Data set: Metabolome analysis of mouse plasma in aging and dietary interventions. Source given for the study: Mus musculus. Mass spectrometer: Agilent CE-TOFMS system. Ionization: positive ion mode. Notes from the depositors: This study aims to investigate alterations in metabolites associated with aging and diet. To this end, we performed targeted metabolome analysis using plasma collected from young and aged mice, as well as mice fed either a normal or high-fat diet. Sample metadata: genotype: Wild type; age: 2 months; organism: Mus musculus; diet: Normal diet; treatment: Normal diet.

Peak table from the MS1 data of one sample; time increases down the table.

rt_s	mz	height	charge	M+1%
312	311.254	4.7e3	-	-
312	164.984	2.6e3	-	-
313	68.021	4.2e3	-	-
313	385.290	2.3e3	-	-
315	67.162	3.3e3	-	-
316	66.874	3.2e3	-	-
316	297.238	2.5e3	-	-
317	182.038	3.0e3	-	-
317	297.245	2.5e3	-	-
317	201.117	2.3e3	-	-
317	162.995	3.9e3	-	-
317	68.071	2.5e3	-	-
318	425.219	7.1e3	-	-
319	66.160	1.2e4	-	-
319	67.380	2.5e3	-	-
320	67.238	2.9e3	-	-
321	107.072	3.3e3	-	-
321	311.260	4.3e3	-	-
322	165.013	2.7e3	-	-
323	66.493	5.2e3	-	-
323	182.038	2.4e3	-	-
323	66.813	3.7e3	-	-
325	129.029	1.1e4	-	-
325	67.332	2.5e3	-	-
325	129.033	1.1e4	-	-
327	101.009	2.6e3	-	-
327	137.032	2.5e3	-	-
327	97.202	2.3e3	-	-
328	165.014	2.7e3	-	-
328	183.215	2.2e3	-	-
329	385.290	2.4e3	-	-
329	66.314	6.7e3	-	-
329	66.460	5.5e3	-	-
329	164.984	2.5e3	-	-
331	66.024	8.7e3	-	-
331	93.050	5.0e3	-	-
331	311.254	4.4e3	-	-
331	267.234	2.3e3	-	-
331	68.017	4.2e3	-	-
332	117.010	2.6e3	-	-
332	64.020	2.5e3	-	-
333	65.836	1.1e4	-	-
335	93.054	5.1e3	-	-
336	66.182	1.2e4	-	-
336	311.254	4.5e3	-	-
337	66.554	4.8e3	-	-
337	87.080	2.9e3	-	-
337	68.076	2.6e3	-	-
337	64.904	2.2e3	-	-
338	83.149	2.5e3	-	-
339	66.851	3.6e3	-	-
339	251.073	2.9e3	-	-
339	64.980	2.5e3	-	-
341	267.228	2.3e3	-	-
341	66.230	8.0e3	-	-
341	68.017	3.7e3	-	-
342	67.441	2.3e3	-	-
344	65.958	9.0e3	-	-
345	67.290	2.7e3	-	-
345	66.653	4.3e3	-	-
346	64.975	2.7e3	-	-
347	93.053	5.3e3	-	-
347	311.254	4.3e3	1	27
349	68.078	2.7e3	-	-
350	66.502	5.3e3	-	-
350	182.038	2.6e3	-	-
351	101.009	2.7e3	-	-
351	66.181	1.2e4	-	-
351	101.012	2.6e3	-	-
352	83.149	2.5e3	-	-
353	164.984	2.4e3	-	-
353	67.190	3.1e3	-	-
354	68.017	4.4e3	-	-
354	67.304	2.6e3	-	-
355	116.996	4.7e3	-	-
355	67.266	2.6e3	-	-
357	66.160	1.3e4	-	-
357	68.022	4.1e3	-	-
357	457.345	2.7e3	-	-
358	64.019	2.4e3	-	-
359	66.343	6.3e3	-	-
359	66.954	3.2e3	-	-
359	64.900	2.3e3	-	-
359	487.358	3.0e3	-	-
359	297.245	2.9e3	-	-
361	201.117	2.5e3	-	-
361	385.290	2.5e3	-	-
361	66.028	8.5e3	-	-
361	67.455	2.3e3	-	-
363	117.009	2.6e3	-	-
363	97.211	2.5e3	-	-
363	68.072	2.5e3	-	-
363	183.215	2.3e3	-	-
363	51.106	2.3e3	-	-
363	164.984	2.2e3	-	-
364	107.069	3.9e3	-	-
365	93.092	4.7e3	-	-
365	457.352	2.8e3	-	-
366	162.990	3.4e3	-	-
366	182.033	2.8e3	-	-
